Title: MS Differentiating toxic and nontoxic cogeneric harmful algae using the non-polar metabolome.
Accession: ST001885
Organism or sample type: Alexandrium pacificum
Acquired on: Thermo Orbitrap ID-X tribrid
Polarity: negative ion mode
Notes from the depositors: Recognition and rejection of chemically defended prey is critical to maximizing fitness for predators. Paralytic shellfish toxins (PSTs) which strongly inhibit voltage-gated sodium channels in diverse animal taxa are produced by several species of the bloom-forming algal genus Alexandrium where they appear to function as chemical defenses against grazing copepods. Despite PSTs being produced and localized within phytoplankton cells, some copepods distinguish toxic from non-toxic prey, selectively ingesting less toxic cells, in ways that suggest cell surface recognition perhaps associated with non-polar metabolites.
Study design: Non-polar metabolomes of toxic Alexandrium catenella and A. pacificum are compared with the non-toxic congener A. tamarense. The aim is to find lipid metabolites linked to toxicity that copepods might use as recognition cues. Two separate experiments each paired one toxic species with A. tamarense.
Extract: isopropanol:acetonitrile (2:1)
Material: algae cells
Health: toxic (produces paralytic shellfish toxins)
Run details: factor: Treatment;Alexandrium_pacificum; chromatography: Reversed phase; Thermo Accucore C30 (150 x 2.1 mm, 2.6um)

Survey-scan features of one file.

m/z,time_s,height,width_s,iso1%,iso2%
892.580,149,1.6e5,6,-,-
841.580,149,9.7e5,5,54,21
808.477,149,7.2e5,3,68,42
485.349,149,3.4e5,9,-,-
952.545,150,3.2e5,4,125,-
849.557,150,3.0e5,7,-,-
845.472,150,2.9e5,4,-,-
739.479,150,2.7e5,9,-,-
727.443,150,2.7e5,2,-,-
654.377,150,2.4e5,3,-,-
409.369,150,2.4e5,4,-,-
863.519,150,1.6e5,2,-,-
747.425,150,1.5e5,4,-,-
631.396,150,7.9e5,4,42,-
742.444,150,5.0e5,3,50,-
482.349,150,3.9e5,3,-,-
668.425,150,3.2e5,9,-,-
884.557,150,2.5e5,3,-,-
900.520,150,2.0e5,7,-,-
667.442,150,1.5e5,3,-,-
735.578,150,1.5e5,3,-,-
765.435,151,8.5e5,3,45,-
581.478,151,7.9e5,6,48,-
564.354,151,7.4e5,4,35,-
897.570,151,6.9e5,6,61,-
657.354,151,6.8e5,4,40,35
1062.925,151,5.1e5,7,-,-
403.265,151,3.7e5,6,-,-
472.321,151,3.4e5,3,-,-
525.254,151,3.3e5,2,-,-
421.309,151,3.3e5,3,-,-
649.505,151,3.1e5,18,-,-
735.363,151,3.0e5,3,-,-
513.381,151,2.9e5,4,-,-
789.493,151,2.6e5,4,-,-
744.454,151,2.4e5,4,-,-
724.545,151,1.4e5,4,-,-
641.315,152,7.6e5,4,34,-
518.326,152,7.4e5,3,30,37
311.259,152,5.9e5,4,-,-
809.630,152,5.2e5,2,-,-
523.474,152,3.9e5,10,44,-
458.349,152,3.7e5,3,-,-
995.192,152,3.6e5,3,-,-
537.323,152,3.4e5,3,-,-
632.302,152,3.1e5,3,-,-
521.328,152,3.1e5,3,-,-
431.338,152,2.9e5,4,-,-
666.496,152,2.8e5,5,-,-
544.329,152,2.7e5,3,-,-
508.298,152,2.7e5,3,-,-
637.432,152,2.0e5,16,-,-
345.104,152,1.6e5,7,-,-
619.494,152,1.5e5,6,-,-
805.478,152,8.5e5,3,45,-
488.266,152,8.2e5,2,40,-
772.454,152,8.1e5,3,56,-
581.329,152,7.8e5,3,28,-
971.658,152,7.7e5,2,83,-
848.553,152,6.4e5,7,-,-
568.466,152,6.1e5,6,-,-
681.458,152,5.8e5,9,-,-
772.501,152,5.0e5,3,-,-
555.329,152,4.4e5,3,-,-
525.381,152,3.5e5,7,-,-
865.543,152,3.3e5,9,71,-
741.495,152,2.9e5,3,-,-
584.461,152,2.5e5,6,-,-
661.435,152,2.5e5,4,-,-
577.395,152,2.4e5,3,-,-
508.410,152,2.2e5,3,-,-
831.527,152,2.1e5,4,-,-
683.369,152,1.9e5,2,-,-
411.312,152,1.6e5,3,-,-
767.604,152,1.6e5,5,-,-
1075.559,153,7.1e5,3,58,39
667.421,153,6.9e5,8,-,-
961.582,153,6.7e5,3,61,-
951.553,153,6.4e5,3,62,72
491.411,153,5.1e5,6,43,-
761.466,153,5.0e5,5,-,-
671.391,153,3.9e5,4,42,-
546.345,153,3.7e5,4,-,-
855.595,153,3.4e5,3,58,-
581.515,153,2.9e5,4,-,-
881.636,153,2.7e5,7,-,-
669.376,153,2.3e5,7,-,-
1665.958,153,1.7e5,4,-,-
499.365,153,9.5e5,4,41,-
839.564,153,7.5e5,6,52,-
742.466,153,3.7e5,4,51,-
433.273,153,3.2e5,6,-,-
629.380,153,2.9e5,8,-,-
684.477,153,2.4e5,10,-,-
684.451,153,2.4e5,6,-,-
1137.586,153,1.8e5,2,-,-
522.462,153,1.8e5,6,-,-
622.513,153,1.5e5,3,-,-
949.517,154,4.3e5,3,67,-
717.495,154,3.8e5,5,47,-
729.459,154,3.6e5,4,-,-
961.517,154,2.8e5,3,62,-
823.569,154,2.7e5,3,-,-
535.401,154,1.7e5,3,-,-
911.586,154,1.7e5,3,-,-
327.254,154,1.7e5,3,-,-
609.400,154,3.1e5,3,-,-
479.411,155,8.1e5,8,-,-
669.437,155,5.8e5,4,49,-
830.564,155,2.7e5,4,-,-
564.367,155,1.9e5,3,-,-
484.365,155,1.6e5,2,-,-
1041.505,155,7.7e5,4,70,-
963.489,155,4.1e5,3,59,-
882.559,155,4.1e5,6,-,-
1903.037,155,3.0e5,2,-,-
675.424,155,2.4e5,6,-,-
749.484,155,1.6e5,7,-,-
881.488,156,3.7e5,3,-,-
397.296,156,2.3e5,5,-,-
799.456,156,1.7e5,7,-,-
869.575,157,7.8e5,5,55,-
529.366,157,5.7e5,5,33,-
693.437,157,4.5e5,7,-,-
479.375,157,3.8e5,6,-,-
641.381,157,3.2e5,3,-,-
480.415,157,2.9e5,10,-,-
739.573,157,2.3e5,17,-,-
421.369,157,2.3e5,4,-,-
743.511,157,2.2e5,3,-,-
524.441,157,5.5e5,10,-,-
653.500,157,5.5e5,5,-,-
679.515,157,5.5e5,4,-,-
635.525,157,4.8e5,4,-,-
1112.923,157,4.6e5,6,-,-
705.458,157,4.1e5,9,-,-
773.440,157,4.0e5,6,-,-
426.403,157,3.4e5,4,-,-
299.099,157,3.3e5,13,-,-
611.525,157,3.3e5,8,-,-
590.427,157,3.2e5,4,-,-
721.562,157,3.0e5,5,-,-
477.344,157,2.9e5,2,-,-
668.519,157,2.4e5,4,-,-
669.531,157,2.2e5,4,-,-
763.573,157,2.2e5,6,-,-
727.417,157,2.2e5,15,-,-
523.365,157,1.7e5,5,-,-
609.510,158,9.0e5,4,39,-
569.478,158,8.8e5,5,41,-
159.975,158,8.7e5,3,-,-
651.520,158,7.5e5,5,33,-
625.505,158,7.4e5,6,45,-
535.438,158,7.1e5,4,45,-
425.400,158,6.8e5,4,-,-
505.427,158,6.8e5,3,-,-
607.494,158,6.7e5,11,57,-
549.454,158,5.6e5,10,40,-
553.483,158,5.6e5,4,41,-
555.462,158,5.3e5,5,54,-
459.363,158,5.2e5,3,-,-
439.391,158,5.2e5,2,-,-
231.932,158,5.1e5,3,-,-
521.459,158,5.0e5,9,-,-
547.377,158,5.0e5,4,-,-
1009.208,158,4.9e5,3,-,-
665.536,158,4.7e5,6,65,-
667.552,158,4.5e5,4,44,-
674.467,158,4.4e5,3,-,-
767.451,158,4.3e5,3,48,-
653.536,158,4.1e5,6,41,-
537.417,158,4.1e5,4,-,-
682.490,158,4.0e5,4,-,-
679.552,158,3.9e5,5,46,-
737.557,158,3.8e5,4,49,-
657.450,158,3.5e5,4,-,-
621.473,158,3.3e5,4,-,-
563.468,158,3.2e5,5,-,-
775.456,158,3.2e5,4,-,-
663.520,158,3.2e5,19,-,-
594.395,158,2.9e5,3,-,-
499.322,158,2.7e5,3,-,-
761.488,158,2.7e5,3,-,-
655.396,158,2.6e5,4,-,-
694.490,158,2.6e5,3,-,-
684.506,158,2.6e5,10,-,-
367.321,158,2.4e5,9,-,-
613.386,158,2.3e5,7,-,-
567.499,158,2.1e5,11,-,-
781.584,158,2.1e5,9,-,-
779.604,158,2.0e5,13,-,-
701.419,158,1.9e5,3,-,-
367.285,158,1.8e5,4,-,-
737.594,158,1.8e5,10,-,-
777.589,158,1.7e5,3,-,-
512.405,158,1.7e5,5,-,-
828.549,158,1.6e5,6,-,-
771.428,158,9.8e5,4,51,31
883.590,158,9.2e5,4,44,-
593.478,158,8.7e5,4,47,-
658.472,158,8.5e5,2,31,-
623.489,158,8.4e5,5,-,-
637.505,158,7.9e5,4,42,-
751.477,158,7.9e5,3,-,-
772.477,158,7.8e5,4,39,-
761.467,158,7.0e5,5,75,-
469.390,158,6.8e5,4,30,-
897.504,158,6.7e5,5,52,-
475.328,158,6.7e5,4,-,-
356.158,158,6.6e5,3,-,-
678.495,158,5.9e5,4,42,-
683.474,158,5.6e5,10,-,-
807.451,158,5.4e5,4,79,-
611.489,158,5.4e5,11,39,-
353.163,158,5.1e5,2,-,-
751.573,158,4.9e5,3,-,-
723.484,158,4.8e5,3,-,-
681.531,158,4.7e5,7,65,-
707.420,158,4.7e5,3,-,-
509.386,158,4.6e5,2,-,-
623.525,158,4.5e5,4,-,-
723.578,158,4.5e5,5,-,-
483.443,158,4.4e5,4,-,-
637.541,158,4.4e5,4,-,-
717.435,158,4.3e5,6,37,-
680.474,158,4.1e5,7,-,-
863.528,158,4.0e5,2,-,-
498.425,158,4.0e5,9,-,-
639.520,158,3.9e5,5,39,-
799.477,158,3.8e5,3,61,-
695.547,158,3.7e5,5,47,-
591.463,158,3.6e5,3,-,-
685.407,158,3.5e5,4,-,-
621.510,158,3.5e5,6,-,-
887.514,158,3.4e5,3,-,-
709.562,158,3.4e5,6,-,-
709.526,158,3.3e5,3,-,-
843.488,158,3.2e5,4,74,-
745.445,158,3.2e5,4,-,-
293.176,158,3.2e5,6,-,-
919.548,158,3.1e5,3,-,-
605.442,158,3.0e5,5,-,-
691.552,158,2.9e5,4,-,-
673.408,158,2.9e5,9,-,-
783.482,158,2.7e5,3,-,-
580.466,158,2.7e5,6,-,-
627.520,158,2.6e5,4,-,-
677.440,158,2.5e5,3,-,-
903.536,158,2.5e5,4,-,-
622.513,158,2.5e5,3,-,-
685.508,158,2.3e5,3,-,-
775.477,158,2.2e5,6,-,-
677.536,158,2.2e5,12,-,-
697.562,158,2.1e5,4,-,-
463.343,158,2.0e5,5,-,-
328.294,158,2.0e5,3,-,-
809.615,158,2.0e5,6,-,-
807.600,158,2.0e5,3,-,-
625.432,158,1.9e5,4,-,-
705.568,158,1.7e5,5,-,-
1850.224,158,1.6e5,4,-,-
647.453,158,1.5e5,5,-,-
496.365,158,1.5e5,4,-,-
1014.535,159,9.7e5,3,82,27
565.483,159,8.8e5,3,30,-
656.456,159,8.0e5,3,31,-
698.521,159,7.5e5,3,32,-
507.443,159,6.3e5,6,42,-
707.547,159,4.3e5,4,-,-
583.494,159,4.1e5,4,53,-
879.559,159,4.1e5,2,-,-
685.490,159,3.9e5,10,41,-
655.515,159,3.7e5,4,-,-
731.474,159,3.3e5,8,-,-
666.497,159,3.1e5,6,-,-
777.492,159,3.1e5,2,-,-
697.385,159,3.1e5,2,-,-
797.444,159,3.0e5,4,-,-
587.431,159,2.6e5,4,-,-
765.589,159,2.6e5,6,-,-
509.349,159,2.5e5,6,-,-
716.451,159,2.5e5,2,-,-
726.561,159,2.4e5,4,-,-
650.508,159,2.1e5,10,-,-
597.510,159,2.1e5,13,-,-
823.595,159,2.0e5,5,-,-
694.535,159,1.9e5,6,-,-
541.412,159,1.9e5,7,-,-
755.474,159,7.7e5,6,-,-
255.233,159,6.8e5,6,-,-
927.634,159,6.2e5,3,77,-
597.391,159,5.5e5,5,-,-
173.435,159,4.5e5,4,-,-
738.516,159,4.1e5,2,-,-
635.453,159,3.3e5,5,-,-
713.402,159,2.7e5,4,-,-
585.400,159,2.0e5,3,-,-
1689.972,160,7.6e5,3,98,63
698.485,160,6.7e5,4,-,-
1089.510,160,5.8e5,3,63,-
1186.771,160,4.5e5,2,-,-
992.522,160,4.3e5,3,53,-
1185.768,160,3.6e5,3,-,-
783.436,160,3.6e5,4,64,-
701.487,160,2.3e5,5,-,-
929.527,160,6.5e5,6,68,-
748.429,160,3.9e5,7,44,-
883.467,160,3.8e5,4,64,-
700.483,160,2.0e5,4,-,-
465.305,161,8.0e5,5,-,-
756.478,161,3.8e5,6,-,-
696.456,161,2.4e5,7,-,-
891.657,161,5.9e5,3,-,-
672.488,161,4.4e5,5,48,-
511.311,161,2.4e5,2,-,-
605.453,161,1.8e5,3,-,-
737.455,162,3.0e5,6,-,-
769.466,162,2.6e5,4,-,-
696.506,162,2.0e5,6,-,-
643.396,162,1.9e5,3,-,-
479.339,163,9.2e5,4,39,-
1044.524,163,7.3e5,7,-,-
281.249,163,5.1e5,4,-,-
695.453,163,4.7e5,8,-,-
709.432,163,4.6e5,3,-,-
652.479,163,4.4e5,3,-,-
687.505,163,3.2e5,5,-,-
438.404,163,3.1e5,5,-,-
838.605,163,2.9e5,3,-,-
576.430,163,2.8e5,4,-,-
936.606,163,2.8e5,6,64,-
1017.471,163,2.6e5,4,51,-
419.280,163,1.9e5,3,-,-
662.464,163,1.9e5,4,-,-
636.529,163,1.6e5,9,-,-
681.567,163,1.5e5,8,-,-
1022.658,163,6.9e5,3,75,-
671.453,163,3.8e5,6,50,-
382.174,163,2.4e5,3,-,-
727.435,163,2.4e5,6,-,-
669.458,163,2.0e5,3,-,-
431.299,163,1.7e5,4,-,-
917.441,163,1.6e5,2,-,-
670.472,164,9.6e5,3,42,-
637.468,164,9.1e5,3,-,-
865.543,164,6.9e5,3,64,-
867.559,164,5.8e5,4,66,-
774.516,164,5.0e5,3,51,-
439.416,164,4.9e5,4,33,-
577.483,164,4.8e5,10,43,-
853.478,164,4.0e5,3,56,-
369.337,164,4.0e5,3,-,-
412.351,164,3.9e5,4,-,-
635.416,164,3.8e5,6,39,-
742.467,164,3.7e5,4,46,-
836.509,164,3.4e5,2,-,-
527.397,164,3.1e5,4,-,-
905.531,164,2.9e5,4,67,-
497.458,164,2.9e5,8,-,-
1303.669,164,2.8e5,3,55,-
490.355,164,2.6e5,4,-,-
673.480,164,2.5e5,3,-,-
838.496,164,2.4e5,3,-,-
622.505,164,2.2e5,4,-,-
683.547,164,1.9e5,3,-,-
749.594,164,1.9e5,8,-,-
774.574,164,1.8e5,3,-,-
661.432,164,1.8e5,9,-,-
540.473,164,1.7e5,9,-,-
702.498,164,1.6e5,3,-,-
437.400,164,9.6e5,5,-,-
341.269,164,9.2e5,3,-,-
451.380,164,9.0e5,4,30,-
658.482,164,9.0e5,4,38,35
507.443,164,6.3e5,5,-,-
713.464,164,5.0e5,10,47,-
780.521,164,4.4e5,3,-,-
631.458,164,3.7e5,4,-,-
1045.531,164,3.7e5,6,-,-
757.466,164,3.7e5,3,-,-
697.407,164,3.6e5,7,-,-
790.497,164,3.6e5,5,-,-
858.574,164,3.5e5,7,-,-
909.570,164,3.5e5,3,37,-
509.459,164,3.5e5,10,-,-
684.488,164,3.5e5,3,-,-
524.441,164,3.4e5,3,-,-
713.438,164,3.3e5,3,-,-
917.551,164,3.3e5,4,56,-
649.408,164,3.2e5,3,-,-
882.578,164,3.0e5,10,-,-
663.484,164,3.0e5,4,-,-
580.385,164,2.8e5,3,-,-
759.482,164,2.7e5,3,-,-
649.541,164,2.7e5,6,-,-
675.424,164,2.6e5,7,-,-
383.316,164,2.5e5,3,-,-
809.450,164,2.3e5,9,-,-
927.617,164,2.2e5,4,-,-
709.422,164,2.1e5,2,-,-
